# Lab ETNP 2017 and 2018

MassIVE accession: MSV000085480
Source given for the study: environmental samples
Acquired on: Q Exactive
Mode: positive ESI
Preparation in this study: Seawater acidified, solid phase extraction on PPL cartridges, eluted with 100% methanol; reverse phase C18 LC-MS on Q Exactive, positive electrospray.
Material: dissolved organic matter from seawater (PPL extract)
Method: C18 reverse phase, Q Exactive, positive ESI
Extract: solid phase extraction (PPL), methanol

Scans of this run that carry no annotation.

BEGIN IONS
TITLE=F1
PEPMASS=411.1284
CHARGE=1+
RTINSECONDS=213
411.1226 100
393.1637 55
393.1213 61
375.1528 28
375.1041 54
365.1236 39
347.1534 26
347.1145 53
329.1399 28
329.1026 48
319.1188 31
301.1077 46
287.0921 27
273.1130 26
257.1179 27
227.1067 26
213.0920 27
199.1115 26
END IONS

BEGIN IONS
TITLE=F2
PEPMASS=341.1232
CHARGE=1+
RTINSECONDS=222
341.1268 100
324.1478 24
323.1581 23
323.1175 54
305.1048 35
295.1206 31
277.1090 57
259.0978 38
231.1017 47
217.0858 34
215.1070 24
203.1065 29
191.1065 23
189.0909 42
187.1118 28
175.0754 24
173.0961 28
159.1170 23
END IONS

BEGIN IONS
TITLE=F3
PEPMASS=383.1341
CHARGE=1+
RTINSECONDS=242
365.1202 100
347.1505 45
347.1139 74
337.1296 47
319.1187 83
301.1439 56
301.1076 80
291.1216 47
273.1126 79
255.1019 48
245.1171 47
231.1021 48
229.1221 46
227.1072 54
215.1071 44
189.0909 44
187.1119 43
173.0964 43
END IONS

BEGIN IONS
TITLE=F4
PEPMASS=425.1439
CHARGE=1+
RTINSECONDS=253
425.1389 100
407.1875 31
407.1297 64
389.1689 33
389.1184 47
379.1386 34
361.1671 32
361.1286 60
343.1556 39
343.1180 55
333.1346 33
315.1229 51
301.1077 31
297.1120 37
287.1279 28
273.1130 30
269.1173 35
255.1012 28
END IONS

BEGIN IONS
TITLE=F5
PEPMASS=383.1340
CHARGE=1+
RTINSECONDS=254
383.1284 100
365.1645 52
365.1255 77
347.1134 68
337.1299 51
319.1551 46
319.1182 86
301.1440 56
301.1075 66
291.1234 45
273.1128 75
259.0971 51
245.1174 56
231.1017 53
227.1071 47
215.1072 52
203.1067 47
189.0914 48
END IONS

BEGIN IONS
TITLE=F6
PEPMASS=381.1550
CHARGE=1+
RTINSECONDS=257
381.1584 96
364.1417 37
363.1474 100
363.1078 43
345.1350 79
335.1475 37
327.1237 38
317.1400 84
317.1027 41
299.1284 79
289.1441 37
289.1086 40
271.1332 53
257.1175 43
243.1019 48
229.1222 46
215.1069 44
211.1122 40
END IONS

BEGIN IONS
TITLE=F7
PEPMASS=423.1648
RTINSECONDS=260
423.1682 100
405.1659 65
405.1182 34
387.1467 48
377.1644 31
369.1345 25
359.1505 47
359.1091 25
341.1398 45
313.1444 37
299.1284 31
295.1333 38
285.1131 26
253.1226 33
241.1229 29
225.1268 26
213.0913 25
211.1119 30
END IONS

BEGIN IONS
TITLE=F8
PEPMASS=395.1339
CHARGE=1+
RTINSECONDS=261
395.1291 100
377.1641 34
377.1258 56
359.1508 36
359.1127 27
349.1286 35
331.1551 39
331.1183 47
313.1442 33
313.1076 34
303.1236 29
285.1492 28
285.1127 30
271.0983 26
257.1170 24
241.1224 28
215.1068 25
157.1013 25
END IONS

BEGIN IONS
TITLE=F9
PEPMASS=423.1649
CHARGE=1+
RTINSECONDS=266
423.1680 100
405.1617 54
405.1172 29
387.1466 36
377.1648 28
359.1505 49
359.1124 21
345.1353 20
341.1391 48
313.1437 34
299.1283 25
295.1332 22
285.1126 21
271.1310 21
253.1229 26
227.1072 22
201.0911 20
199.1122 20
END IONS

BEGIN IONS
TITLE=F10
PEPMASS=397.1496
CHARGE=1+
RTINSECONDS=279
397.1456 90
379.1376 80
361.1288 83
351.1447 54
333.1335 100
319.1181 38
315.1596 45
315.1230 77
287.1281 75
273.1129 60
269.1176 50
255.1022 37
245.1171 50
243.1386 37
241.1224 49
229.1223 41
227.1072 48
189.0912 39
END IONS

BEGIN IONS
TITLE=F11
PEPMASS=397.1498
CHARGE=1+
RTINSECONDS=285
397.1459 97
379.1357 85
361.1664 46
361.1285 81
351.1440 51
343.1201 43
333.1342 100
315.1594 50
315.1230 87
287.1283 74
273.1126 58
269.1174 47
255.1023 40
245.1167 41
229.1224 44
227.1075 52
187.1120 42
171.1170 42
END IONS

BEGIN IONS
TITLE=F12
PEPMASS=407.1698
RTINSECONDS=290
407.1736 100
389.1622 39
389.1231 26
371.1502 28
361.1656 22
343.1546 28
343.1185 18
329.1394 16
325.1440 28
315.1237 15
301.1439 15
297.1490 21
297.1127 14
283.1332 20
279.1382 14
255.1385 14
241.1221 14
227.1080 13
END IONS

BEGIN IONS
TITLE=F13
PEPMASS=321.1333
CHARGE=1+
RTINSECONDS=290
321.1361 100
303.1610 36
303.1263 41
285.1493 24
285.1130 19
275.1289 30
257.1540 26
257.1176 36
229.1225 34
217.1223 16
215.1066 32
201.1273 19
201.0902 19
187.1118 24
173.0960 17
171.1170 22
159.1172 19
157.1015 21
END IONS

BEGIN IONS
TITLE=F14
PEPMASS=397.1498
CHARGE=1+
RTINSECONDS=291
397.1468 86
379.1368 82
361.1260 66
351.1435 42
333.1338 100
319.1180 37
315.1595 40
315.1233 67
287.1283 52
273.1127 46
269.1182 39
245.1176 43
243.1382 35
241.1230 42
229.1227 36
227.1070 39
189.0907 34
173.0965 35
END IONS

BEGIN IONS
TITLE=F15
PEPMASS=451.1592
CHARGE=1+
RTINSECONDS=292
451.1563 100
433.1445 34
415.1853 17
415.1285 16
405.1544 16
389.1578 13
387.1412 24
369.1701 16
369.1316 21
341.1392 18
323.1278 20
313.1440 16
299.1287 14
295.1331 18
281.1169 15
267.1380 14
241.1227 13
107.0858 13
END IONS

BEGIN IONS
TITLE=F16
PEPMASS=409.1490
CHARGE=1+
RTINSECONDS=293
409.1468 100
391.1761 18
391.1340 40
373.1649 22
373.1267 30
363.1427 29
345.1324 42
327.1584 28
327.1216 27
317.1374 20
303.1216 18
299.1635 18
299.1268 29
285.1112 18
271.1320 20
257.1176 21
253.1228 18
229.1221 17
END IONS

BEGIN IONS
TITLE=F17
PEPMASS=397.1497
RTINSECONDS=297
379.1347 81
361.1664 46
361.1284 66
351.1448 41
343.1553 38
333.1338 100
315.1593 56
315.1229 65
291.1228 37
287.1286 64
273.1139 45
269.1178 37
259.1326 40
243.1386 42
241.1224 48
229.1220 44
227.1071 45
173.0966 38
END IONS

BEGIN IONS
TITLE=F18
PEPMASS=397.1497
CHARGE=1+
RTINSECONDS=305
397.1445 89
379.1355 100
361.1654 60
361.1281 65
351.1447 54
343.1529 42
333.1704 42
333.1337 82
315.1597 68
315.1228 62
305.1388 42
287.1284 66
273.1125 62
269.1176 43
259.1319 42
245.1169 48
227.1075 58
199.1120 42
END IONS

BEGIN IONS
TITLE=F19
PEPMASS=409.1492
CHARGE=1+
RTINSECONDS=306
409.1461 100
391.1771 18
391.1339 42
373.1644 22
373.1273 31
363.1432 26
345.1693 20
345.1324 33
327.1584 26
327.1217 30
317.1383 23
299.1631 20
299.1268 27
285.1118 18
271.1323 18
243.1385 17
239.1070 17
157.1014 17
END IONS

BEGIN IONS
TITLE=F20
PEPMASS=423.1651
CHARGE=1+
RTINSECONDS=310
423.1682 100
405.1519 50
387.1907 22
387.1383 30
377.1604 27
369.1308 18
359.1495 41
341.1392 41
331.1545 24
313.1441 30
299.1280 26
295.1332 23
285.1494 19
271.1335 22
225.1276 18
213.1272 19
173.0960 18
135.0807 19
END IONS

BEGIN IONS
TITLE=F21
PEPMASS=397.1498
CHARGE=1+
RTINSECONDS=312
397.1443 100
380.1815 43
379.1830 52
379.1328 71
361.1660 63
361.1284 63
351.1446 58
333.1701 53
333.1337 87
315.1596 75
315.1227 64
301.1442 42
297.1486 45
287.1283 70
273.1124 51
269.1178 43
245.1172 52
227.1073 44
END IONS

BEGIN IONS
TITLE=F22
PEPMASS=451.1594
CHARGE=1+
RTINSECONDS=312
451.1546 100
433.1417 25
415.1819 14
405.1503 14
397.1660 12
387.1787 11
387.1385 20
369.1717 14
369.1294 17
359.1481 11
355.1531 12
351.1570 11
341.1399 12
157.1004 11
135.0800 11
123.0799 11
107.0853 11
83.0495 12
END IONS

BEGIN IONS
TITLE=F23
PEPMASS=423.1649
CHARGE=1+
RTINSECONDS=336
423.1622 100
405.1507 45
387.1377 28
377.1609 21
359.1490 33
341.1700 24
341.1399 27
331.1542 21
317.1388 20
313.1435 27
299.1282 24
295.1332 20
285.1488 18
267.1383 18
225.1277 17
173.0966 19
119.0852 18
107.0856 19
END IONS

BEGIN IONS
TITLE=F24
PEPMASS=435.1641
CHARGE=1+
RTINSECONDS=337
435.1619 100
417.1945 12
417.1479 23
399.1370 15
389.1565 11
371.1871 12
371.1472 18
353.1749 9
353.1415 10
343.1538 12
325.1430 10
311.1272 12
307.1326 9
283.1321 9
173.0956 10
157.1012 9
109.0647 12
107.0860 10
END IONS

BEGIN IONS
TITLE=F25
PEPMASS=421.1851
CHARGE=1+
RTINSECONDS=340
421.1895 100
403.1802 47
403.1372 29
385.1667 42
375.1850 23
367.1535 18
357.1702 48
357.1328 18
343.1544 23
339.1596 35
329.1753 22
329.1382 19
315.1593 21
311.1642 34
297.1486 27
171.1169 18
157.1014 22
109.0652 19
END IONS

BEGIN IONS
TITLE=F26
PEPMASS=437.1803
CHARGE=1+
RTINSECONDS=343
419.1725 100
401.1564 66
383.1470 35
373.1653 64
359.1486 35
355.1540 62
345.1700 33
341.1391 36
327.1593 49
313.1440 40
257.1175 33
241.1237 33
229.1221 37
161.0966 33
119.0854 33
109.0648 36
107.0857 37
93.0700 35
END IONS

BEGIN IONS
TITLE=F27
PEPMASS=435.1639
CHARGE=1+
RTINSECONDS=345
435.1623 100
417.2025 13
417.1477 24
399.1844 10
399.1378 11
389.1566 15
371.1895 15
371.1459 14
353.1748 13
353.1371 9
325.1426 12
283.1335 10
269.1183 10
241.1229 9
227.1076 9
187.1118 9
157.1015 9
119.0857 9
END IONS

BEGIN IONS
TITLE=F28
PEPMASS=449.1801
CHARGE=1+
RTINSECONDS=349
449.1858 100
431.1680 19
413.1967 12
413.1562 10
403.1752 15
385.1619 17
367.1909 11
367.1501 13
339.1596 11
321.1488 10
281.1536 10
215.1068 11
199.1120 9
157.1006 11
119.0855 10
109.0649 10
107.0856 9
105.0700 10
END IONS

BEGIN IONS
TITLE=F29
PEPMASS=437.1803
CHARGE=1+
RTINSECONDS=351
437.1864 100
419.1682 46
401.1557 42
383.1449 21
373.1642 42
359.1494 21
355.1541 33
327.1603 30
313.1435 21
267.1380 25
171.1165 20
159.0807 21
145.1010 19
133.0863 19
119.0857 20
117.0548 30
109.0650 21
89.0597 24
END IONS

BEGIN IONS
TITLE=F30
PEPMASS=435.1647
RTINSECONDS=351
435.1601 100
417.2021 12
417.1447 19
399.1832 13
389.1553 9
381.1716 9
371.1882 13
371.1436 14
353.1742 14
353.1362 10
325.1793 9
281.1529 8
209.1319 9
171.1171 9
159.0805 10
157.1011 8
123.0800 8
121.1007 9
END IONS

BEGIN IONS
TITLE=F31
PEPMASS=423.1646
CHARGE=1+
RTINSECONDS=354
423.1599 100
405.1899 20
405.1448 28
387.1854 14
387.1374 22
377.1556 19
359.1843 20
359.1476 28
341.1721 21
341.1361 21
313.1423 15
299.1260 17
211.1123 15
175.0758 14
145.1012 15
135.0806 15
109.0648 16
83.0494 15
END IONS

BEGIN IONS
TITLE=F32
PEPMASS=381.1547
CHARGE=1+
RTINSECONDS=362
381.1500 100
363.1815 71
363.1425 58
345.1701 66
345.1332 45
335.1494 51
327.1597 36
317.1749 61
317.1379 73
299.1643 49
299.1278 43
289.1440 38
275.1275 35
271.1330 47
257.1173 43
243.1379 43
229.1223 38
215.1072 35
END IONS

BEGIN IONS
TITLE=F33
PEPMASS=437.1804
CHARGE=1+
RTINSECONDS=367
437.1842 100
419.1663 39
401.1989 17
401.1517 26
391.1754 23
373.1638 29
359.1491 19
355.1919 18
355.1512 25
331.1539 17
327.1587 22
313.1440 23
173.0965 20
161.0962 17
123.0803 18
119.0855 18
109.0648 19
107.0858 19
END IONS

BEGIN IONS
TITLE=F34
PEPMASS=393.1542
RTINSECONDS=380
393.1522 100
375.1813 35
375.1425 35
357.1705 28
347.1490 21
329.1756 28
329.1385 30
315.1229 18
311.1642 22
301.1439 19
287.1287 16
283.1696 19
269.1540 20
255.1384 20
241.1230 17
183.1169 16
171.1169 18
157.1012 16
END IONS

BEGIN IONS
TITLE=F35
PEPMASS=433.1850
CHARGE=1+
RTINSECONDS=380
433.1908 100
415.2153 10
415.1698 19
397.2031 8
397.1628 9
387.1803 11
369.1694 15
355.1538 8
351.1572 8
341.1734 10
323.1637 8
309.1491 8
295.1694 8
157.1014 9
145.1014 9
121.0649 8
107.0857 8
95.0855 8
END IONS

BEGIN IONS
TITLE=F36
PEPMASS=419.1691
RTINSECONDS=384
419.1678 100
401.2056 12
401.1523 16
383.1892 9
373.1609 8
357.1679 6
355.1903 9
355.1530 13
341.1755 6
327.1588 8
309.1485 7
267.1380 6
157.1014 6
145.1012 6
135.0804 6
119.0856 6
109.0647 7
107.0856 6
END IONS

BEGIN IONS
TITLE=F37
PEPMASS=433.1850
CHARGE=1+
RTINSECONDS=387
433.1908 100
415.1703 24
397.1598 11
387.1797 12
369.2072 9
369.1693 14
351.1579 11
341.1743 8
327.1589 8
323.1651 9
313.1418 8
309.1486 10
281.1536 10
147.0804 8
133.1014 8
119.0858 8
109.0650 10
107.0855 8
END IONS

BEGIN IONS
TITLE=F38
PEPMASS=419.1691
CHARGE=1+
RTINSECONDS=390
419.1674 100
401.2032 12
401.1517 13
383.1899 8
383.1428 8
373.1618 7
357.1679 6
355.1908 9
355.1531 7
341.1769 7
337.1801 8
327.1592 8
309.1483 6
295.1692 6
281.1526 7
195.1164 6
171.1165 6
157.1015 6
END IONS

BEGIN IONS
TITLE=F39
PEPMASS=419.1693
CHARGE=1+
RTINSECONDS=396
419.1657 100
401.2025 12
401.1506 13
383.1852 11
373.2048 8
373.1617 12
357.1673 7
355.1914 9
355.1552 8
337.1790 7
327.1577 7
313.1421 7
309.1842 8
309.1475 8
295.1317 8
145.1012 7
135.0801 7
107.0855 7
END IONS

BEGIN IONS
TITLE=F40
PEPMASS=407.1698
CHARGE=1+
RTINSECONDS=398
407.1676 100
389.2043 20
389.1544 34
371.1862 21
371.1461 19
361.1645 20
343.1888 19
343.1550 22
325.1805 15
301.1436 13
297.1853 13
297.1484 21
283.1334 16
269.1545 15
241.1225 14
157.1010 13
145.1019 13
107.0856 16
END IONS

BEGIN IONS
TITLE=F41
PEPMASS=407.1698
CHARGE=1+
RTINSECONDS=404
407.1662 100
389.2036 20
389.1537 28
371.1870 13
371.1448 15
361.1630 19
343.1899 13
343.1531 22
325.1792 16
315.1586 12
297.1475 13
283.1667 12
269.1526 13
171.1166 13
157.1013 14
145.1010 12
133.1013 13
119.0857 12
END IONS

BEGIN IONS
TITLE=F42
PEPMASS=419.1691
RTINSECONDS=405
419.1646 100
401.2024 14
401.1483 12
383.1876 8
355.1890 11
355.1517 8
337.1779 8
309.1470 7
295.1677 6
215.1061 6
211.1111 7
199.1112 7
159.1161 6
157.1016 9
123.0799 6
119.0857 7
109.0642 6
107.0856 8
END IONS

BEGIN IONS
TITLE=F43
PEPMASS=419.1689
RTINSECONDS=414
419.1678 100
401.2030 18
401.1490 13
383.1859 12
355.1911 13
355.1539 8
337.1803 8
327.1588 7
309.1861 7
281.1543 7
171.1170 8
157.1014 8
145.1015 7
133.1013 8
121.1013 9
109.0650 7
105.0701 7
93.0700 7
END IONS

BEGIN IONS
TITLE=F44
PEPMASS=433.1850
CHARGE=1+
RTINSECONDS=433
433.1828 100
415.2208 19
415.1637 18
397.2058 15
387.1783 8
369.2052 10
355.1913 9
351.1957 8
281.1538 9
191.1062 8
187.1114 8
177.0907 9
135.0801 8
133.1010 9
121.1009 8
119.0855 10
109.0646 8
95.0855 9
END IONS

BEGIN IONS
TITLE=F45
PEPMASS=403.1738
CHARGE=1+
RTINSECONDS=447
403.1729 100
385.2076 11
385.1581 12
367.1921 5
367.1536 5
359.1837 5
357.2070 7
357.1693 6
339.1974 7
339.1576 7
311.1644 5
297.1473 5
175.1114 5
171.1167 5
161.0958 4
159.1172 5
133.1013 6
95.0856 5
END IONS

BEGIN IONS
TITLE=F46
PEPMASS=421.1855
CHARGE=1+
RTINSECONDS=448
421.1831 100
403.2194 16
403.1667 16
385.2040 16
385.1634 12
375.1790 18
357.2078 13
357.1706 18
329.1748 11
287.1641 10
283.1696 11
241.1223 10
183.1172 12
171.1167 11
159.1172 10
133.1011 12
109.0650 11
107.0855 12
END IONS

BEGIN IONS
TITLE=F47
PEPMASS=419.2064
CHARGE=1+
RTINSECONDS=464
401.1943 100
383.1857 71
373.2008 64
355.1902 81
341.1748 46
337.1803 48
213.1273 49
201.1123 97
171.1171 48
159.1172 46
157.1015 52
145.1014 71
133.1013 57
123.0806 43
111.0443 50
109.0650 54
105.0700 46
95.0854 46
END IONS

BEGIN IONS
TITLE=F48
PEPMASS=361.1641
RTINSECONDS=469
361.1624 100
343.1867 20
343.1550 21
325.1799 10
315.1959 12
315.1592 16
301.1441 8
297.1850 14
297.1485 16
283.1336 10
269.1543 9
255.1376 12
209.1331 11
195.1170 9
173.0966 9
157.1017 10
119.0857 10
107.0857 11
END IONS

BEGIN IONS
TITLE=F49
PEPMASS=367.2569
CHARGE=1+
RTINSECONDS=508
367.2554 100
349.2017 6
332.1927 6
331.1888 6
309.2515 8
303.1939 7
285.1832 5
226.2159 6
187.1122 6
173.0959 7
159.1169 5
142.0472 12
123.0801 6
119.0858 6
109.0648 6
107.0856 6
93.0700 6
81.0699 6
END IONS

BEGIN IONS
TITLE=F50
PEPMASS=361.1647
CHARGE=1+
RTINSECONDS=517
361.1620 100
343.1909 39
343.1543 23
325.1804 17
315.1964 21
315.1586 17
297.1853 19
297.1482 18
269.1538 15
213.1269 16
183.1171 15
171.1172 15
157.1012 19
145.1009 14
133.1016 18
119.0856 23
107.0856 20
81.0700 14
END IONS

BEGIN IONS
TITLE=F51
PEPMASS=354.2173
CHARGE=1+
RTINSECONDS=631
354.2167 26
318.2408 100
192.0997 14
178.1204 8
END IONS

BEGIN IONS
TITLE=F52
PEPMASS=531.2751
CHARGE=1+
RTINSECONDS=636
531.2750 22
335.2198 85
219.0454 100
104.1072 5
END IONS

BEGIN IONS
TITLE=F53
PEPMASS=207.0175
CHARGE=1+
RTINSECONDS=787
184.0016 14
165.9910 7
156.9908 12
138.9802 2
133.9747 46
116.9719 9
115.9641 100
END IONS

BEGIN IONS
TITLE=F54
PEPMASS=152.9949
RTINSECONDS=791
152.9947 5
140.9754 11
135.9702 18
133.9746 5
129.9790 29
117.9596 31
115.9641 8
112.0180 46
111.9684 66
101.0113 13
100.0143 35
98.0174 10
98.0073 52
97.0097 7
89.0020 100
88.9524 14
88.0043 17
79.9967 6
END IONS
